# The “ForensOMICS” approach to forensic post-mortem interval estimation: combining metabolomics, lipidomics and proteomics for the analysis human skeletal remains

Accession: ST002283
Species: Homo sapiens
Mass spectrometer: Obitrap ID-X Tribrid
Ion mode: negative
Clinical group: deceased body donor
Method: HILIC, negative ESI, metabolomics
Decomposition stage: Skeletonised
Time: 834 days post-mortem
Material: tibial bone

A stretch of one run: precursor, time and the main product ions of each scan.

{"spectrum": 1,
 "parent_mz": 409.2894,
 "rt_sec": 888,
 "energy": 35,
 "mzs": [301.3152, 277.3155, 219.0674, 216.7483, 146.0087, 142.8322, 119.1567, 102.9750, 81.9431, 81.9232],
 "intensities": [89, 88, 100, 99, 79, 80, 93, 77, 87, 91]}

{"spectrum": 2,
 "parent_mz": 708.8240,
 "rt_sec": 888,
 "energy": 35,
 "mzs": [705.2603, 623.2020, 598.2985, 589.7907, 509.7584, 465.2867, 431.6986, 368.8889, 331.3495, 251.2280, 215.8331, 174.9564, 164.9276, 158.9355, 139.8779],
 "intensities": [40, 44, 41, 39, 37, 41, 37, 72, 35, 33, 34, 100, 100, 34, 34]}

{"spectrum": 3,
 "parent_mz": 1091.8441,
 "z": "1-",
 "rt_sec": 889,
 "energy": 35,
 "mzs": [587.3524, 430.8289, 353.7816, 311.0264, 310.3071, 267.9167, 202.8759, 148.1032, 105.9521],
 "intensities": [96, 100, 92, 97, 84, 82, 79, 72, 53]}

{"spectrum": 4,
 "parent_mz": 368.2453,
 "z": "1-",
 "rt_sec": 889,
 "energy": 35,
 "mzs": [324.0916, 296.0980, 284.7159, 267.2711, 266.0142, 261.2139, 231.0608, 224.0756, 199.0444, 142.9497],
 "intensities": [100, 56, 44, 41, 46, 45, 39, 100, 44, 36]}

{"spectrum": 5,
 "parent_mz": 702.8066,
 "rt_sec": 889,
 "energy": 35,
 "mzs": [590.1780, 430.8614, 406.2430, 304.9146, 298.7369, 294.8858, 174.9562, 164.9277, 122.1253],
 "intensities": [35, 50, 34, 87, 37, 100, 61, 38, 35]}

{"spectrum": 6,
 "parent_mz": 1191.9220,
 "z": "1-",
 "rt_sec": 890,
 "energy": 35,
 "mzs": [1055.8674, 1013.8188, 997.7891, 658.5714, 488.3835, 289.2574, 172.1288, 171.8961, 150.1459, 145.1839],
 "intensities": [93, 100, 21, 19, 14, 14, 10, 10, 10, 9]}

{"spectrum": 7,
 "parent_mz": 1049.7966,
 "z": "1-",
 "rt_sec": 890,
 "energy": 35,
 "mzs": [1039.0571, 991.0571, 646.4268, 466.9483, 413.8739, 410.7054, 320.3577, 147.8539],
 "intensities": [100, 87, 96, 92, 80, 76, 82, 65]}

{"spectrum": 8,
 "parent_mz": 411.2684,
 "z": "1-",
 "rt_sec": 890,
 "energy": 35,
 "mzs": [250.8275, 224.1861, 172.9450, 78.9185],
 "intensities": [45, 44, 45, 100]}

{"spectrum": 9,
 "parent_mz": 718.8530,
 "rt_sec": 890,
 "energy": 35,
 "mzs": [686.9302, 672.3624, 446.9063, 386.7519, 325.1013, 317.0207, 310.9319, 247.0647, 242.9431, 174.9563, 159.1833, 158.2032, 157.0909],
 "intensities": [23, 30, 21, 21, 23, 22, 42, 21, 33, 100, 19, 20, 19]}

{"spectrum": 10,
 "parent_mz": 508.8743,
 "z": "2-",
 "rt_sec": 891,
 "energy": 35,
 "mzs": [872.3289, 493.2581, 372.8998, 304.9124, 303.6564, 276.9870, 174.9551, 173.4075],
 "intensities": [5, 4, 11, 100, 4, 4, 56, 24]}

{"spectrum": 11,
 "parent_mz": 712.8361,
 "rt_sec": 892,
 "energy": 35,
 "mzs": [605.0079, 549.0933, 525.2186, 496.4083, 440.8891, 372.9003, 356.7447, 304.9144, 176.9195, 174.9564, 150.1881, 99.1342],
 "intensities": [14, 15, 14, 13, 30, 28, 14, 100, 14, 49, 13, 15]}

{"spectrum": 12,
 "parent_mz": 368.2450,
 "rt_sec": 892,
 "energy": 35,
 "mzs": [324.0913, 302.3400, 300.9223, 224.0761, 215.2490, 142.8676, 121.0610, 120.0054, 119.1314, 115.8484],
 "intensities": [100, 33, 32, 83, 33, 43, 31, 29, 30, 31]}

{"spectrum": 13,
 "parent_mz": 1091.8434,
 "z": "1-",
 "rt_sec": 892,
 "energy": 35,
 "mzs": [1090.2089, 1050.1980, 751.6553, 729.6860, 714.8303, 620.3556, 479.2738, 212.8745, 208.2176, 185.1655, 179.2128, 155.8758, 125.8895],
 "intensities": [71, 100, 76, 74, 79, 73, 83, 58, 68, 64, 70, 57, 53]}

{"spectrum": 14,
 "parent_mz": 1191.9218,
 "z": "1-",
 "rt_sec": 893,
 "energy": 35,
 "mzs": [1056.8702, 1014.8235, 998.7885, 961.3840, 799.1861, 681.8930, 434.5165, 218.2620, 188.8164],
 "intensities": [100, 79, 16, 11, 13, 11, 10, 11, 9]}

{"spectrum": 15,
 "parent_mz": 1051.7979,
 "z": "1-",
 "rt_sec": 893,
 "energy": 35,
 "mzs": [816.3978, 816.0279, 550.5331, 516.5552, 468.9280, 446.6791, 364.3466, 340.7455, 296.2052, 255.8160, 249.8159, 152.0506, 132.9071, 128.1111, 120.9604, 108.0197],
 "intensities": [100, 88, 76, 76, 76, 76, 84, 69, 77, 73, 78, 66, 57, 66, 55, 48]}

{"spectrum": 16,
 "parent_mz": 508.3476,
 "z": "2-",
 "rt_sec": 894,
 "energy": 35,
 "mzs": [998.1710, 492.3214, 376.2015, 372.8997, 320.4399, 304.9123, 228.6773, 174.9550, 173.4113, 173.4017, 125.5368],
 "intensities": [6, 5, 4, 14, 5, 100, 4, 48, 11, 12, 4]}

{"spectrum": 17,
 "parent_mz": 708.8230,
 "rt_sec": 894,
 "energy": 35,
 "mzs": [541.3622, 368.8907, 315.0824, 243.9487, 232.9151, 216.2602, 200.8520, 185.8626, 174.9565, 164.9272, 141.1756],
 "intensities": [30, 38, 33, 31, 41, 38, 29, 35, 100, 78, 31]}

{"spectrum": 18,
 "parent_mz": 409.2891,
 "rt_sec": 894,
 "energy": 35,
 "mzs": [368.1276, 286.2826, 275.7648, 181.9613, 121.9007, 77.9076, 71.0172],
 "intensities": [89, 86, 90, 100, 93, 86, 100]}

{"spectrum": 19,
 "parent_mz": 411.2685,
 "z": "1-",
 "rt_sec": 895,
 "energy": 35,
 "mzs": [379.4272, 378.0314, 185.8077, 149.8518, 112.1234, 78.9184],
 "intensities": [38, 33, 37, 35, 35, 100]}

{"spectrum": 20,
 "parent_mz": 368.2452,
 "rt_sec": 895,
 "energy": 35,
 "mzs": [324.0916, 315.8932, 311.9340, 296.0971, 273.2995, 224.0759, 174.0052, 130.9531, 87.9357, 66.9948],
 "intensities": [100, 42, 47, 57, 42, 67, 41, 38, 41, 38]}

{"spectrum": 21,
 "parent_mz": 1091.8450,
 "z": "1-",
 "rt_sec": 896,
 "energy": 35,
 "mzs": [1075.6735, 820.5625, 454.4865, 363.8794, 357.1964, 222.1327, 177.9896],
 "intensities": [99, 80, 94, 100, 81, 84, 78]}

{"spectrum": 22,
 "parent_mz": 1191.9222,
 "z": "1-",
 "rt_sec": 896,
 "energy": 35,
 "mzs": [1165.6034, 1128.7639, 1055.8667, 1019.8947, 1013.8199, 845.3557, 777.7394, 599.3606, 461.2079, 373.3438, 370.2146, 181.2076, 175.0318, 166.1567, 135.8852, 125.9343],
 "intensities": [13, 12, 92, 10, 100, 13, 12, 10, 10, 11, 9, 8, 9, 7, 7, 6]}

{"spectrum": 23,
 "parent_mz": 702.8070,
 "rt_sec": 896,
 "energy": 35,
 "mzs": [580.6558, 311.2090, 304.9136, 294.8854, 174.9554, 164.9267, 117.0343, 101.8568],
 "intensities": [45, 48, 92, 100, 92, 43, 45, 48]}

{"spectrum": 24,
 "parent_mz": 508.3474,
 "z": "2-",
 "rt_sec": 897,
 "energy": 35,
 "mzs": [505.9544, 497.8908, 382.8748, 372.9002, 304.9123, 174.9550, 173.4065],
 "intensities": [4, 4, 4, 11, 100, 49, 26]}

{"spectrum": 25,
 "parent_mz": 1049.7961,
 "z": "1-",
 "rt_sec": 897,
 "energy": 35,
 "mzs": [987.7319, 369.1519, 282.2495, 280.0453, 203.0900],
 "intensities": [98, 100, 99, 92, 76]}

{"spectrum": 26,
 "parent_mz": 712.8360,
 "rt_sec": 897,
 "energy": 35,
 "mzs": [440.8875, 372.9027, 304.9142, 262.1388, 220.2251, 174.9563, 157.9048, 136.1342, 85.0182],
 "intensities": [33, 20, 100, 15, 15, 43, 15, 17, 13]}

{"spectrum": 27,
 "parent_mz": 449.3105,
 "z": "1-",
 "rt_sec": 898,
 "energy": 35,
 "mzs": [390.1797, 361.7118, 213.0322, 182.0156, 168.1889, 140.1868, 90.9252, 88.9771],
 "intensities": [87, 100, 85, 78, 80, 88, 83, 81]}

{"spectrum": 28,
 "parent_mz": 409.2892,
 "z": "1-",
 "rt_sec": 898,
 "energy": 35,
 "mzs": [188.8017, 185.8961, 142.8842, 79.9675, 74.9665, 66.0909],
 "intensities": [89, 78, 97, 81, 79, 100]}

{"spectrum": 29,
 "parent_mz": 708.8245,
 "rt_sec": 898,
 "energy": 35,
 "mzs": [700.0162, 619.3214, 568.5895, 436.8782, 368.8908, 260.8437, 251.8509, 249.2722, 208.8506, 196.8431, 174.9560, 164.9274],
 "intensities": [38, 50, 41, 43, 67, 43, 41, 41, 40, 40, 94, 100]}

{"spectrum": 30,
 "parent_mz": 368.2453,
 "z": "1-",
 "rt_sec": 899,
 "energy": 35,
 "mzs": [324.0912, 296.0964, 274.2758, 265.1386, 224.0759, 120.0519, 111.8834, 103.8679, 94.0352, 79.0360],
 "intensities": [100, 30, 33, 27, 47, 24, 29, 25, 23, 25]}

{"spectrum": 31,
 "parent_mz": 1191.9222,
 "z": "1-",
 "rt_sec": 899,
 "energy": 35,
 "mzs": [1055.8663, 1013.8198, 997.7861, 746.3483, 663.3846, 559.4594, 534.8349, 503.1024, 500.4248, 453.1570, 449.1936, 386.7127, 341.0707, 329.7427, 317.0314, 145.8484],
 "intensities": [84, 100, 15, 9, 9, 9, 8, 7, 10, 8, 8, 11, 8, 8, 8, 7]}

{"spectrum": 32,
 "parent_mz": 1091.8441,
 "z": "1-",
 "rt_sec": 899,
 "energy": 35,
 "mzs": [631.4277, 460.1660, 373.9716, 324.3680, 197.8150, 115.9113],
 "intensities": [90, 81, 82, 100, 73, 52]}

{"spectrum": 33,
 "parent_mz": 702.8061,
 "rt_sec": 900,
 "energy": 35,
 "mzs": [406.7393, 398.0664, 304.9155, 284.9739, 192.0502, 174.9561, 151.1784, 139.8298, 112.1474, 109.9036, 109.1220],
 "intensities": [31, 40, 100, 35, 31, 80, 29, 33, 32, 33, 28]}
